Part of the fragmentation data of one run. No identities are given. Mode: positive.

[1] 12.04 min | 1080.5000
"86.0971","23"
"87.1001","1"
"91.9330","2"
"98.9847","3"
"104.1071","1"
"120.0571","1"
"125.0001","14"
"184.0736","100"
"185.0773","5"
"1080.5000","26"

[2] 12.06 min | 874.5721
"67.0549","2"
"71.0735","3"
"81.0703","2"
"86.0971","30"
"87.1003","2"
"91.9293","3"
"95.0860","2"
"104.1075","2"
"125.0000","11"
"146.9818","15"
"184.0736","100"
"185.0775","5"
"655.5275","15"
"656.5312","4"
"779.5155","4"
"838.5948","12"
"839.5986","5"
"874.5608","9"

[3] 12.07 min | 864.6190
"60.0816","3"
"71.0737","1"
"86.0971","17"
"91.9312","2"
"104.1076","1"
"125.0000","9"
"184.0735","100"
"185.0770","3"
"806.5692","18"
"807.5728","6"

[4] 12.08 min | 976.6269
"71.0738","1"
"86.0971","18"
"98.9847","1"
"102.0657","1"
"104.1077","2"
"125.0001","10"
"184.0735","100"
"185.0771","3"
"918.5758","27"
"919.5792","9"

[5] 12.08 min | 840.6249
"60.0816","3"
"71.0737","1"
"86.0971","18"
"91.9292","1"
"104.1075","1"
"125.0001","9"
"146.9819","1"
"184.0735","100"
"185.0770","3"
"198.0894","1"
"782.5691","11"
"783.5752","4"

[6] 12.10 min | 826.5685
"60.0816","3"
"71.0738","1"
"86.0971","19"
"91.9308","1"
"104.1075","1"
"125.0001","10"
"184.0735","100"
"185.0771","3"
"826.5731","11"

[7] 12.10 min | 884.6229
"71.0738","1"
"86.0971","16"
"104.1076","1"
"125.0001","9"
"184.0735","100"
"185.0772","4"
"826.5724","17"
"827.5761","5"
"884.6107","3"

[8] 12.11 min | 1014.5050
"71.0738","3"
"86.0971","20"
"87.1003","1"
"98.9846","2"
"104.1075","1"
"125.0001","13"
"184.0735","100"
"185.0771","6"
"198.0889","1"
"942.5631","1"
"977.5407","1"
"978.5347","3"
"979.5468","1"
"1014.5173","10"

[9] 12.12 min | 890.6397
"71.0737","2"
"84.9119","2"
"86.0971","18"
"91.9317","1"
"98.9846","1"
"104.1074","1"
"125.0001","11"
"184.0735","100"
"185.0771","5"
"831.5097","1"
"832.5934","7"
"833.5969","3"

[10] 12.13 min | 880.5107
"71.0736","2"
"86.0971","20"
"87.1002","1"
"91.9296","2"
"104.1075","2"
"125.0001","11"
"184.0736","100"
"185.0772","7"
"186.0777","1"
"603.5362","2"
"880.5129","5"

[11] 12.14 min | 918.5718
"71.0737","2"
"86.0971","19"
"98.9847","1"
"104.1076","1"
"125.0001","11"
"184.0736","100"
"185.0770","4"
"918.5761","14"

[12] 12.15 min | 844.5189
"60.0816","4"
"67.0550","1"
"71.0736","3"
"81.0704","3"
"82.0660","2"
"83.0863","1"
"86.0971","32"
"87.1004","1"
"91.9283","3"
"91.9346","1"
"95.0860","3"
"125.0000","8"
"139.0155","2"
"162.9558","5"
"184.0736","100"
"185.0771","5"
"186.0782","1"
"198.0893","9"
"252.2678","4"
"264.2687","36"
"265.2719","3"
"282.2798","3"
"502.4979","2"
"520.5104","2"
"785.4554","5"
"808.5840","1"

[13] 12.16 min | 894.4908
"71.0735","2"
"86.0971","20"
"91.9280","2"
"104.1074","2"
"125.0003","11"
"184.0737","100"
"185.0773","7"
"186.0784","2"
"894.4945","7"

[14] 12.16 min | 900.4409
"71.0736","2"
"86.0971","21"
"98.9846","1"
"104.1075","2"
"125.0001","11"
"184.0734","100"
"185.0770","4"
"900.4318","5"

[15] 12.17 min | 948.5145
"71.0738","2"
"86.0970","20"
"98.9846","2"
"104.1075","2"
"125.0001","12"
"184.0735","100"
"185.0772","6"
"912.5513","1"
"948.5205","6"

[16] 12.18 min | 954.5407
"71.0735","3"
"86.0971","22"
"91.9322","4"
"98.9847","2"
"104.1072","3"
"125.0002","11"
"184.0736","100"
"185.0776","5"
"186.0775","1"
"896.4920","1"
"954.5266","9"

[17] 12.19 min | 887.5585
"67.0548","2"
"69.0707","1"
"71.0865","2"
"81.0703","2"
"86.0971","15"
"87.1003","1"
"91.0548","2"
"91.9298","3"
"93.0702","1"
"95.0861","2"
"98.9847","1"
"104.1075","1"
"105.0702","2"
"109.1017","1"
"119.0857","2"
"125.0001","8"
"184.0736","100"
"185.0770","8"
"186.0776","2"
"341.3047","5"
"627.5349","11"
"628.5428","3"
"828.5782","11"
"829.5804","9"
"830.4898","2"

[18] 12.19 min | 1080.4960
"86.0971","23"
"87.1003","1"
"91.9287","2"
"98.9846","3"
"104.1074","2"
"120.0577","1"
"125.0001","15"
"184.0736","100"
"185.0771","5"
"1080.4980","27"

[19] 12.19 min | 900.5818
"71.0737","2"
"86.0971","21"
"98.9846","1"
"104.1075","2"
"125.0001","11"
"184.0736","100"
"185.0771","5"
"900.5861","5"

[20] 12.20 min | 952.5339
"71.0737","2"
"86.0971","21"
"87.1003","1"
"91.9301","2"
"98.9847","2"
"104.1076","2"
"125.0001","12"
"184.0736","100"
"185.0773","7"
"186.0782","1"
"952.5368","9"

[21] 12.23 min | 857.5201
"60.0816","3"
"71.0737","1"
"86.0971","19"
"87.1003","2"
"98.9847","1"
"104.1077","2"
"125.0001","11"
"184.0736","100"
"185.0772","9"
"186.0781","3"
"857.5147","2"

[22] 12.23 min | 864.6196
"60.0816","3"
"86.0971","16"
"104.1075","1"
"125.0001","9"
"184.0735","100"
"185.0771","3"
"264.2690","1"
"806.5698","15"
"807.5721","5"

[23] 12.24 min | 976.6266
"71.0736","2"
"86.0971","21"
"91.9286","2"
"98.9847","2"
"104.1076","2"
"125.0002","11"
"184.0736","100"
"185.0769","4"
"918.5758","22"
"919.5786","10"

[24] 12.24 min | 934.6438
"71.0735","1"
"86.0972","18"
"104.1075","2"
"125.0002","10"
"184.0737","100"
"185.0773","5"
"198.0896","2"
"876.5886","12"
"877.5898","5"

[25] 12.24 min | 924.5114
"71.0737","2"
"86.0971","21"
"87.1004","2"
"91.9286","2"
"98.9845","1"
"104.1075","2"
"125.0001","13"
"146.9820","1"
"184.0736","100"
"185.0772","10"
"186.0779","2"

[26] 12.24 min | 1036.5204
"86.0971","18"
"91.9320","3"
"104.1075","1"
"125.0002","6"
"146.9814","2"
"184.0737","53"
"185.0762","2"
"188.0836","4"
"203.1070","20"
"204.1107","1"
"259.1693","100"
"260.1725","12"
"546.6148","1"
"707.5226","4"

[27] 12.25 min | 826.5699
"60.0816","4"
"71.0734","1"
"86.0971","17"
"91.9320","1"
"104.1073","1"
"125.0001","8"
"184.0736","100"
"185.0771","3"
"826.5726","12"

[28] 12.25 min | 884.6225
"71.0737","1"
"86.0971","15"
"125.0001","8"
"184.0736","100"
"185.0773","3"
"826.5727","18"
"827.5758","7"

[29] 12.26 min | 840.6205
"60.0816","4"
"71.0737","1"
"86.0971","20"
"104.1075","1"
"125.0001","9"
"139.0156","2"
"184.0735","100"
"185.0771","3"
"198.0891","9"
"782.5695","11"
"783.5729","3"

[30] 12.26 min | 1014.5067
"71.0737","2"
"86.0971","21"
"91.9319","1"
"98.9847","2"
"104.1076","2"
"125.0001","14"
"184.0736","100"
"185.0773","5"
"978.5336","2"
"1014.5215","12"

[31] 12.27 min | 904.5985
"71.0737","2"
"81.0704","1"
"86.0971","22"
"87.1003","1"
"95.0861","1"
"98.9845","2"
"104.1075","2"
"125.0001","11"
"184.0737","100"
"185.0771","8"
"186.0782","1"
"341.3056","1"
"627.5367","5"
"628.5363","1"
"832.5818","2"
"904.6117","5"

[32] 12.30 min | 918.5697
"71.0737","2"
"86.0971","19"
"98.9847","1"
"104.1076","2"
"125.0002","12"
"184.0736","100"
"185.0772","3"
"899.6174","1"
"900.6248","1"
"901.6168","2"
"918.5773","12"

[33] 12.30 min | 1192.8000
"175.1118","1"
"188.0835","5"
"203.1069","20"
"204.1100","1"
"219.1744","1"
"259.1693","100"
"260.1726","10"
"1007.5902","2"
"1008.5900","1"
"1063.6503","1"

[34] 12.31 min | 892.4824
"71.0738","2"
"86.0971","24"
"87.1004","2"
"91.9339","1"
"98.9847","1"
"104.1073","2"
"125.0002","14"
"184.0736","100"
"185.0773","7"
"186.0777","1"
"198.0893","3"
"259.1694","1"
"834.5967","1"
"892.4957","9"

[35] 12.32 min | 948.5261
"71.0737","2"
"86.0971","19"
"98.9846","2"
"104.1075","2"
"125.0001","12"
"184.0735","100"
"185.0770","4"
"912.5569","2"
"948.5334","8"

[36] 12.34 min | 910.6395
"71.0737","1"
"86.0971","18"
"91.9298","1"
"104.1075","1"
"125.0001","9"
"184.0736","100"
"185.0773","4"
"852.5884","17"
"853.5925","6"

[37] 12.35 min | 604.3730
"57.0706","1"
"67.0549","3"
"71.0864","1"
"81.0704","5"
"85.1016","1"
"91.9300","2"
"95.0862","3"
"146.0601","1"
"197.0121","7"
"198.9911","5"
"213.0064","9"
"214.9859","16"
"229.0015","25"
"230.0017","3"
"230.9804","2"
"232.9956","4"
"240.9836","5"
"247.0119","5"
"254.9627","3"
"256.9783","2"
"265.0742","7"
"279.0895","4"
"281.0689","7"
"295.0855","3"
"297.0652","8"
"323.0608","3"
"339.0564","2"
"347.1522","2"
"405.1412","4"
"427.2519","100"
"428.2538","24"
"487.2173","2"
"569.3340","9"
"570.3344","3"
"571.3090","1"

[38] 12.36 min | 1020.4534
"71.0737","3"
"86.0970","23"
"87.1003","2"
"98.9848","2"
"104.1074","2"
"125.0001","15"
"184.0735","100"
"185.0769","8"
"186.0787","1"
"984.4709","2"

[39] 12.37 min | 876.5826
"71.0735","1"
"86.0970","19"
"104.1076","2"
"125.0001","10"
"146.9819","3"
"184.0735","100"
"185.0776","3"
"655.5268","2"
"656.5336","2"
"784.5885","1"
"817.4967","1"
"876.5826","11"

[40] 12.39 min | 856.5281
"60.0816","4"
"71.0738","2"
"86.0971","19"
"87.1003","1"
"91.9321","1"
"104.1076","2"
"125.0001","10"
"184.0735","100"
"185.0772","6"
"186.0780","1"
"784.5859","4"
"785.5872","2"
"820.5640","1"

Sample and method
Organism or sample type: Homo sapiens
Acquired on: Q-Exactive
Preparation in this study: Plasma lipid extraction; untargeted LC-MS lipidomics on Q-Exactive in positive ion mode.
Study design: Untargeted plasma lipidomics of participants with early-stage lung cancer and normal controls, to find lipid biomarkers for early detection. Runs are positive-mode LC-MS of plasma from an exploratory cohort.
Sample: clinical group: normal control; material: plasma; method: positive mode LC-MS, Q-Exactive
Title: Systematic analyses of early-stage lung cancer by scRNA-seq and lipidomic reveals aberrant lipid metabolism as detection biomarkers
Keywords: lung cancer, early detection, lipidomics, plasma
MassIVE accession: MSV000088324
